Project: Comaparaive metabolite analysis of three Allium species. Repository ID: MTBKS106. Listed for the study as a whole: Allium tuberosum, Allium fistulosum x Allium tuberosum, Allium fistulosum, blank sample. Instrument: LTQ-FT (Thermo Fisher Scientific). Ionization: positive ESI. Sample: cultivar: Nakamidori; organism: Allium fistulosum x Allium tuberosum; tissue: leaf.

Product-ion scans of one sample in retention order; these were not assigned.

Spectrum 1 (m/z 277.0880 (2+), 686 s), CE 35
216.9782, 100% / 211.0735, 63% / 235.0792, 63% / 189.1506, 45%
187.0851, 35% / 198.9128, 25% / 259.0609, 25% / 155.0612, 23%
174.9196, 22% / 204.8776, 18% / 231.2778, 17% / 129.0781, 16%
230.6711, 12% / 143.0246, 12% / 248.9381, 12% / 201.0169, 11%
170.8700, 9% / 229.0363, 7% / 213.0683, 6% / 207.1660, 6%
241.0478, 6% / 232.9280, 6% / 157.0293, 6% / 221.1440, 5%
159.1285, 5% / 206.3150, 5% / 184.8704, 5% / 172.8308, 4%
141.1178, 4% / 182.0654, 4% / 235.9178, 4% / 177.3634, 4%
203.1812, 4% / 200.0185, 3% / 183.0300, 3% / 261.9241, 3%

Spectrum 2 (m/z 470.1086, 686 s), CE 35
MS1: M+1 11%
423.9975, 100% / 377.9579, 19% / 276.0269, 11% / 360.0684, 5%
335.8644, 5% / 321.9513, 4%

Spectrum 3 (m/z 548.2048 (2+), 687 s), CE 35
502.0054, 100% / 452.4053, 76% / 668.7257, 53% / 400.1281, 52%
514.6721, 50% / 536.9916, 45% / 445.4550, 44% / 495.0156, 44%
530.2679, 44% / 485.1726, 41% / 443.4654, 40% / 527.5551, 38%
498.9846, 38% / 399.4421, 37% / 473.3859, 35% / 613.1006, 34%
421.3515, 33% / 501.2226, 30% / 663.4600, 29% / 405.4333, 29%
673.9393, 29% / 792.3163, 28% / 534.8621, 28% / 339.9253, 27%
294.9405, 26% / 813.0389, 23% / 430.2751, 23% / 780.4616, 22%
522.3207, 22% / 1021.6768, 21% / 665.6545, 21% / 747.5125, 20%
591.4421, 19% / 410.7610, 19% / 602.9218, 18% / 576.0889, 17%

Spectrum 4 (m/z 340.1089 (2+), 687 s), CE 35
235.9315, 100% / 471.0094, 57% / 316.8912, 28% / 424.9436, 26%
162.9183, 21% / 212.8288, 17% / 208.9586, 8% / 144.9923, 8%
295.9523, 6% / 294.0864, 5% / 364.9900, 4% / 192.0555, 4%
127.1299, 2% / 168.9845, 2%

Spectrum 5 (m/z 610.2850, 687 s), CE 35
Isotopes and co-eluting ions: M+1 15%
397.2726, 100% / 448.1780, 100% / 398.2616, 28% / 577.2924, 25%
449.3038, 23% / 436.1372, 15% / 195.0711, 14% / 365.2130, 12%
368.1712, 10% / 578.3339, 9% / 236.1396, 7% / 366.2723, 5%
437.1502, 3% / 174.1246, 3% / 592.2346, 3% / 369.1519, 3%
434.2087, 3% / 224.1135, 2% / 348.2103, 2% / 413.1545, 2%
591.2156, 2%

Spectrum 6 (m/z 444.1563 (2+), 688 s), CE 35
340.0546, 100% / 236.0433, 5% / 471.1070, 5% / 316.9577, 2%
425.0710, 2%

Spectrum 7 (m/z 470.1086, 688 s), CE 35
423.9473, 100% / 378.0424, 22% / 276.0438, 11% / 360.0465, 5%
321.9575, 4% / 335.8437, 3% / 387.8777, 2%

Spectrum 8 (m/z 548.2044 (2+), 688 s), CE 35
452.1837, 100% / 536.6151, 56% / 502.2324, 52% / 537.4041, 51%
455.1389, 44% / 535.8354, 38% / 400.0550, 29% / 498.0638, 27%
533.3459, 26% / 520.6019, 23% / 399.0925, 20% / 522.8624, 20%
487.0435, 19% / 512.5816, 18% / 722.3370, 17% / 624.2828, 16%
697.4438, 16% / 501.3864, 15% / 669.7272, 15% / 530.1094, 15%
323.9919, 13% / 510.1625, 13% / 443.2686, 13% / 195.1169, 13%
738.9636, 12% / 404.5443, 12% / 682.9442, 12% / 227.2071, 12%
458.8825, 11% / 415.0215, 11% / 245.2610, 11% / 340.0446, 10%
449.9685, 10% / 571.5168, 10% / 470.0580, 10% / 367.1481, 10%

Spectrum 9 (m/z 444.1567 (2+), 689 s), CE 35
339.9409, 100% / 471.0635, 9% / 235.9878, 8% / 340.7064, 3%
316.9854, 3% / 426.1042, 3%

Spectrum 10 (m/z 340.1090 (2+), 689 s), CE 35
235.9295, 100% / 471.0395, 66% / 316.9137, 32% / 425.0345, 24%
162.9812, 22% / 212.9185, 18% / 145.0385, 11% / 208.9103, 9%
296.0235, 6% / 192.1163, 5% / 424.4222, 4% / 364.9296, 4%
127.0790, 3% / 293.9681, 3% / 379.0956, 2%

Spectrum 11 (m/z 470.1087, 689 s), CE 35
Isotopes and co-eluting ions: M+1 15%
423.9847, 100% / 378.0053, 18% / 275.9905, 11% / 359.9676, 4%
335.9664, 4% / 322.0593, 4% / 387.8851, 2%

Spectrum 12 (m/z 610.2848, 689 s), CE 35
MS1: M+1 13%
448.2009, 100% / 397.2634, 98% / 449.1873, 25% / 577.2675, 23%
398.2906, 21% / 436.1507, 15% / 195.2020, 13% / 365.2404, 12%
368.2018, 11% / 578.2362, 9% / 236.2143, 8% / 366.2206, 4%
437.1538, 3% / 592.2943, 3% / 174.1963, 3% / 369.2100, 2%
336.0656, 2% / 224.2540, 2% / 434.2202, 2%
